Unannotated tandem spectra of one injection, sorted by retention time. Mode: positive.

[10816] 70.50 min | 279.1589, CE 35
**weak (≤ 5 %)** 80.905	91.023	110.927	121.046	128.953	144.105	159.061	189.228	195.191	199.098	224.994	250.982	265.066
**medium (5–20 %)** 94.934	123.064	147.124	166.952	177.226	179.039	191.142	201.137	203.248	207.021	208.955	233.054	236.960	238.082	243.292
**strong (20–50 %)** 149.010	252.914	263.067
**very strong (> 50 %)** 193.021	204.840	221.087	235.048	261.224

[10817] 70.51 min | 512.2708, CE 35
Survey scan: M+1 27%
**medium (5–20 %)** 150.860	253.019	285.356	293.215	305.236	310.047	327.378	356.396	373.372	380.209	412.010	441.219	453.270	480.438	483.827	497.311
**strong (20–50 %)** 177.181	181.193	203.081	217.789	351.398	367.795	396.468	425.098	437.253	448.490	450.273	459.328	470.893	476.977	478.392	488.062
**very strong (> 50 %)** 469.832	476.211	494.172	495.435

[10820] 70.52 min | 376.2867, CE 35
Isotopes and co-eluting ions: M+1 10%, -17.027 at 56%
**weak (≤ 5 %)** 157.063	169.005	231.030	249.142	254.941	317.283
**medium (5–20 %)** 127.035	135.181	144.847	173.024	201.990	203.058	205.202	209.221	242.204	258.091	259.218	265.272	276.102	281.127	314.036	318.316	324.731	331.064
**strong (20–50 %)** 334.953	341.330	359.249
**very strong (> 50 %)** 358.385

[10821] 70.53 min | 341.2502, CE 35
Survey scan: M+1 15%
**weak (≤ 5 %)** 107.037	109.048	121.087	125.035	134.998	147.073	149.129	157.100	174.988	182.961	205.128	217.135	231.193	245.205	267.204	295.116	299.278	305.200
**very strong (> 50 %)** 323.263

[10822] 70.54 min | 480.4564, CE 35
**weak (≤ 5 %)** 293.300	436.486	439.122	444.279
**medium (5–20 %)** 156.844	162.211	223.250	235.209	251.151	265.076	278.275	295.222	307.957	323.097	337.127	338.748	350.088	350.971	377.185	381.198	389.416	393.205	394.123	402.426	403.255	416.879	421.868	423.270	435.466	438.517	439.979	444.998	454.131
**strong (20–50 %)** 421.108
**very strong (> 50 %)** 462.150	463.180

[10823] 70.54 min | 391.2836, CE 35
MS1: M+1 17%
**weak (≤ 5 %)** 154.915	164.170	178.965	204.127	214.900	216.137	218.113	219.856	237.188	246.169	255.185	257.994	259.962	262.310	283.156	303.039	316.332	325.343	342.925	375.705
**medium (5–20 %)** 167.899	168.960	260.863	278.877	305.223	345.909	357.154	360.358	361.104	374.245	375.088	382.894
**strong (20–50 %)** 166.863	280.012
**very strong (> 50 %)** 148.932	149.998

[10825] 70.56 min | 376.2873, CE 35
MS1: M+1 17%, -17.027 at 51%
**weak (≤ 5 %)** 148.965	157.033	171.224	174.882	191.130	203.105	233.188	292.958	298.927	308.239	315.278	317.141	322.869	333.947	351.188
**medium (5–20 %)** 110.896	126.100	141.971	145.187	156.058	166.978	168.884	184.884	219.185	220.171	231.128	251.173	275.259	325.154	326.723	334.898	347.887	349.308
**strong (20–50 %)** 358.186
**very strong (> 50 %)** 341.025	359.101

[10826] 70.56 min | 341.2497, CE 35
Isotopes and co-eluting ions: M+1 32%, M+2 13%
**weak (≤ 5 %)** 109.021	111.032	121.017	123.018	135.029	146.936	149.107	160.938	169.110	174.976	183.149	189.123	197.249	209.036	211.088	217.144	231.201	247.266	267.131	299.239	305.297	313.181
**very strong (> 50 %)** 323.213

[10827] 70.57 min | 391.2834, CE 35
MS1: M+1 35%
**weak (≤ 5 %)** 120.135	120.939	141.174	164.928	168.141	194.822	221.044	273.856	285.771	294.147	350.353	383.791
**medium (5–20 %)** 134.919	145.980	157.162	198.923	261.209	303.214	304.084	305.138	313.241	315.185	327.892	336.100	342.963	355.980	357.409	369.041	377.288
**strong (20–50 %)** 166.988	278.769	279.992	374.195	375.155
**very strong (> 50 %)** 148.955	150.019

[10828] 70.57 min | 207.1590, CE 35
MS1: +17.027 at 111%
**weak (≤ 5 %)** 107.010	119.015	137.045	146.998	149.103	161.188	165.012	165.986	179.062	193.031
**medium (5–20 %)** 88.976	189.167	190.938
**strong (20–50 %)** 133.037	145.009
**very strong (> 50 %)** 150.991

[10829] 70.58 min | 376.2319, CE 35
**weak (≤ 5 %)** 113.083	186.903	254.169	286.287	319.365	323.287
**medium (5–20 %)** 108.932	151.880	168.955	237.057	255.722	303.247	313.184	317.206	334.899	353.150
**strong (20–50 %)** 330.330	359.108
**very strong (> 50 %)** 341.201

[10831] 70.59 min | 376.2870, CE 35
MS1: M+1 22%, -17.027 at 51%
**weak (≤ 5 %)** 194.818	284.715
**medium (5–20 %)** 108.932	110.911	120.980	137.121	141.124	149.024	183.116	185.008	223.042	226.827	229.780	231.295	255.127	265.043	290.234	291.348	292.242	297.932	300.133	315.728	330.137	331.872	333.064	333.758	334.899	338.825	340.351	357.205
**strong (20–50 %)** 289.078	292.986
**very strong (> 50 %)** 341.109	358.193	359.111

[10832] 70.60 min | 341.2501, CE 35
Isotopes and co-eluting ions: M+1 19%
**weak (≤ 5 %)** 107.036	109.059	121.015	123.122	135.034	137.063	147.021	149.156	157.048	163.130	169.081	175.090	183.055	187.142	197.060	205.182	209.074	245.201	253.134	267.092	299.373	305.295
**medium (5–20 %)** 247.256
**very strong (> 50 %)** 323.227

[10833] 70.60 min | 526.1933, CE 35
**medium (5–20 %)** 192.921	249.834	251.002	267.293	268.731	281.137	283.976	295.132	310.004	326.052	337.375	351.185	352.271	357.435	367.399	393.438	395.285	396.242	408.404	421.144	435.049	437.399	444.493	450.998	467.424	468.290	473.341	481.660	499.268	509.294
**strong (20–50 %)** 307.994	353.323	447.349	465.220	490.131
**very strong (> 50 %)** 508.260

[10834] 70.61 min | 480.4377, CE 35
**medium (5–20 %)** 165.079	196.000	196.835	198.930	237.085	266.180	288.876	339.399	342.069	346.112	351.255	363.114	366.024	375.337	381.136	387.057	399.359	407.393	409.133	419.129	431.027	432.990
**strong (20–50 %)** 247.101	307.228	309.250	376.161	380.344	393.295	411.474	415.797	424.517	434.354	445.206
**very strong (> 50 %)** 420.389	462.179	463.314

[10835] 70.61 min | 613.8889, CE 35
**medium (5–20 %)** 211.233	223.053	225.015	233.945	237.246	251.060	253.112	267.728	307.190	309.170	311.125	363.329	377.091	381.124	383.199	408.174	475.115	483.193	495.147	526.566	536.150	560.395	577.975	596.772
**strong (20–50 %)** 254.906	509.546	520.554	539.125	546.129	553.232	555.407	567.134	570.295	577.353
**very strong (> 50 %)** 595.163	595.978

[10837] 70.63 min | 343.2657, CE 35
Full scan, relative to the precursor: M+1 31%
**weak (≤ 5 %)** 307.298
**very strong (> 50 %)** 325.240

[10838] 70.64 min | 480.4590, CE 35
**weak (≤ 5 %)** 225.275	248.057	266.230	274.063	276.229	301.050	321.177	324.695	344.391	347.366	366.146	368.189	382.114	384.139	402.193	434.145	436.172	441.827
**medium (5–20 %)** 179.106	279.170	293.300	350.374	353.164	365.260	376.292	385.297	391.292	419.751	421.433	423.391	427.107	443.964	445.157	448.937	462.279
**very strong (> 50 %)** 463.221

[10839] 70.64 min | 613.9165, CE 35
**medium (5–20 %)** 192.929	291.277	299.368	325.313	326.226	352.191	358.944	377.214	407.325	409.277	439.216	443.367	453.811	473.946	495.036	543.771	549.471	551.074	555.636	556.345	578.360
**strong (20–50 %)** 307.131	309.383	323.043	350.847	379.430	413.719	440.173	441.162	526.569	553.314	577.544
**very strong (> 50 %)** 345.306	583.537	595.282	596.630

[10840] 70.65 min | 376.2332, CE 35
**weak (≤ 5 %)** 181.135
**medium (5–20 %)** 112.973	127.060	147.911	153.894	156.937	174.826	203.191	207.995	208.948	213.074	229.903	233.886	236.212	237.236	256.245	265.319	278.233	291.925	299.204	303.150	314.048	316.045	323.237	327.149	352.269	359.437
**strong (20–50 %)** 176.061	283.002	330.201	334.805	341.358	344.690
**very strong (> 50 %)** 340.696	358.214	358.833

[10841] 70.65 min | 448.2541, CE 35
**weak (≤ 5 %)** 155.121	166.986	275.136	371.009	387.303
**medium (5–20 %)** 136.933	149.070	150.912	165.116	173.068	181.034	195.087	208.975	231.203	243.017	289.094	295.086	313.137	318.876	331.027	340.800	363.277	377.290	385.356	386.260	388.379	404.257	425.216	431.983	445.104
**strong (20–50 %)** 283.096	399.088	401.891	412.809	431.220
**very strong (> 50 %)** 430.324

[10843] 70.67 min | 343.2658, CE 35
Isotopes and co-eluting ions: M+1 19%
**weak (≤ 5 %)** 122.974	247.289	255.121
**medium (5–20 %)** 307.190
**very strong (> 50 %)** 325.241

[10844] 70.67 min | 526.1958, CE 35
**medium (5–20 %)** 156.185	208.079	241.226	254.294	263.311	320.997	325.762	351.251	353.428	354.282	355.167	394.475	410.736	417.674	422.375	438.402	445.288	451.514	452.139	472.044	482.344	484.447	489.436	492.100
**strong (20–50 %)** 237.267	409.120	437.081	441.534	464.350	465.354	490.695	497.117	508.616	509.553
**very strong (> 50 %)** 467.353	507.701

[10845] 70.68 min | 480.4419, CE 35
**medium (5–20 %)** 155.117	181.167	199.054	204.132	220.257	226.937	229.191	243.113	253.242	284.217	288.929	293.188	334.282	337.401	352.976	360.886	364.203	366.106	380.180	390.204	398.902	436.233	444.096	444.859	446.135	453.880	456.004	461.277	470.676
**strong (20–50 %)** 290.834	331.933	421.090	433.961	448.735
**very strong (> 50 %)** 462.251	463.231

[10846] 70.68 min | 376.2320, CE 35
**medium (5–20 %)** 111.031	121.042	123.069	131.024	133.056	141.180	167.144	189.186	191.900	199.184	206.782	283.162	289.262	293.034	310.958	319.236	320.352	328.369	330.117	331.194
**strong (20–50 %)** 169.168	300.137	306.138	318.178	332.257	335.130	345.162	347.211	353.047
**very strong (> 50 %)** 340.731	358.440	359.183

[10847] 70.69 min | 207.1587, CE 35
**weak (≤ 5 %)** 123.095	149.119	161.038	164.960	165.801	179.107	193.089	197.893
**medium (5–20 %)** 189.109	190.988
**strong (20–50 %)** 88.945	145.086
**very strong (> 50 %)** 132.915	151.082

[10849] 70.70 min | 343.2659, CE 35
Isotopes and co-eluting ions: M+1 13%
**weak (≤ 5 %)** 247.109	307.300
**very strong (> 50 %)** 325.192

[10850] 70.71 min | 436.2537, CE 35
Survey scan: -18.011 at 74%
**medium (5–20 %)** 151.112	161.947	226.851	248.142	321.024	383.052	409.360
**strong (20–50 %)** 156.852	179.093	208.964	215.092	222.042	241.000	251.186	261.161	263.146	284.193	288.167	299.223	323.200	324.171	348.992	367.051	368.850	375.023	376.256	386.818	391.142	394.950	401.343	403.924
**very strong (> 50 %)** 137.081	390.257	405.125	419.373	427.071

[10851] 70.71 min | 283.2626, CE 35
**weak (≤ 5 %)** 92.973	107.078	111.074	117.060	121.143	123.006	147.173	151.063	154.868	165.148	183.199	209.207	225.078	229.188	237.228	241.996	265.902	268.117
**medium (5–20 %)** 82.900	94.925	109.061	135.120	137.073	149.107	163.110	168.925	177.123	185.179	199.125	205.092	222.910	239.188	241.273
**strong (20–50 %)** 247.261	267.031
**very strong (> 50 %)** 265.128

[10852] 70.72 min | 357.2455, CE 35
**weak (≤ 5 %)** 122.947	132.968	155.161	171.065	175.205	195.080	199.170	263.115	267.187	271.251	293.223	295.289	297.263	299.145	315.810	325.133	337.248
**medium (5–20 %)** 209.002	245.215	296.359	321.257
**very strong (> 50 %)** 339.248

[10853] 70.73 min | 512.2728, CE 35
**medium (5–20 %)** 208.118	234.844	256.928	265.011	266.970	269.054	316.218	322.105	340.205	352.053	364.374	382.310	383.368	396.266	406.435	421.306	425.306	453.470	480.932
**strong (20–50 %)** 219.071	237.031	239.932	253.035	350.282	435.230	441.209	443.391	452.335	454.548	465.939	476.498	488.597	493.667
**very strong (> 50 %)** 477.304	494.585	495.340

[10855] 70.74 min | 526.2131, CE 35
**medium (5–20 %)** 177.919	202.087	209.965	223.199	295.054	319.378	320.285	336.336	339.352	352.266	353.772	356.236	364.225	380.263	412.276	426.327	429.870	438.518	443.442	467.225	467.909	469.206	471.442	480.204	483.023	489.391	509.777
**strong (20–50 %)** 292.168	308.260	333.274	434.713	437.330	490.677	497.190
**very strong (> 50 %)** 508.803

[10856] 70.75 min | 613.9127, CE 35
**strong (20–50 %)** 204.199	250.918	279.254	282.230	283.078	287.975	293.020	323.359	325.080	365.221	367.271	401.008	413.321	423.461	439.208	441.340	443.254	455.552	465.351	480.445	521.269	567.968	572.821	575.333	578.771
**very strong (> 50 %)** 305.304	309.080	339.270	369.365	385.346	481.280	483.084	499.368	525.373	595.136	595.945

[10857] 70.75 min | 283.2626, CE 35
**weak (≤ 5 %)** 91.011	116.954	167.110	171.159	182.935	199.015	209.201	219.063	225.281	227.100	248.088	266.068
**medium (5–20 %)** 81.099	92.992	96.922	109.090	111.049	121.100	123.066	125.098	136.934	148.990	150.958	155.168	165.105	169.081	177.107	191.099	213.212	241.253	255.180	267.165
**strong (20–50 %)** 95.044	135.100	247.250
**very strong (> 50 %)** 265.227

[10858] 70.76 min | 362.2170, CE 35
**weak (≤ 5 %)** 109.140	175.213	196.983	198.134	241.243	243.003	247.293	256.787	272.859	276.974	277.950	306.017	308.847	327.003
**medium (5–20 %)** 107.083	123.053	131.058	138.111	159.158	209.860	287.988	305.321	312.897	315.816	330.935	331.953
**strong (20–50 %)** 344.153
**very strong (> 50 %)** 345.102

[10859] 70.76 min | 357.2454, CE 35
**weak (≤ 5 %)** 108.990	133.153	137.182	165.094	189.062	197.049	203.231	225.103	242.801	247.227	252.726	263.254	265.032	267.239	269.144	271.059	275.218	311.046	316.032	325.204	340.300
**medium (5–20 %)** 245.086	321.367
**very strong (> 50 %)** 339.196

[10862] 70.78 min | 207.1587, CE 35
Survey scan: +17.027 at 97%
**weak (≤ 5 %)** 95.075	100.959	118.907	146.994	149.095	160.993	165.038	166.008	179.130	191.941	193.052
**medium (5–20 %)** 189.126	191.020
**strong (20–50 %)** 88.935	133.030	145.058
**very strong (> 50 %)** 151.079

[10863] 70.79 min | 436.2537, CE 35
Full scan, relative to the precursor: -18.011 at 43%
**weak (≤ 5 %)** 152.904	175.176	190.078	191.227	193.110	233.287	249.168	267.976	288.017	295.035	358.680	363.150	370.805	383.798	389.661	390.322	395.058	408.037	417.452
**medium (5–20 %)** 123.028	161.104	188.001	245.964	283.009	291.342	293.330	298.925	338.038	355.144	376.362	383.175	400.409	401.133	406.222
**very strong (> 50 %)** 418.251	419.122

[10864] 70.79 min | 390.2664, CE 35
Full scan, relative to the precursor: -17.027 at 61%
**weak (≤ 5 %)** 127.146	168.794	195.936	204.789	210.953	240.922	299.041	331.054	333.216	347.395	375.886
**medium (5–20 %)** 112.899	122.956	134.893	142.837	203.168	232.227	236.965	275.066	280.010	301.161	314.217	319.312	323.228	334.228	342.858	355.270	358.974
**strong (20–50 %)** 371.366	372.165	373.097
**very strong (> 50 %)** 341.195

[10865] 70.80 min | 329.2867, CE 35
**weak (≤ 5 %)** 109.077	123.056	129.104	131.011	132.926	138.159	139.008	152.982	163.192	181.127	187.224	201.105	215.138	217.101	233.155	239.154	268.968	285.265	287.230	287.923	293.276	301.093	306.333	309.846
**medium (5–20 %)** 136.976	174.946	176.943	183.117	197.010	250.822	283.045	297.195	312.076
**strong (20–50 %)** 253.024	255.112
**very strong (> 50 %)** 311.143

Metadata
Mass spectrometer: LTQ-FT (Thermo Fisher Scientific)
Sample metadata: blank injection
Dataset: LC-MS analysis of parsley
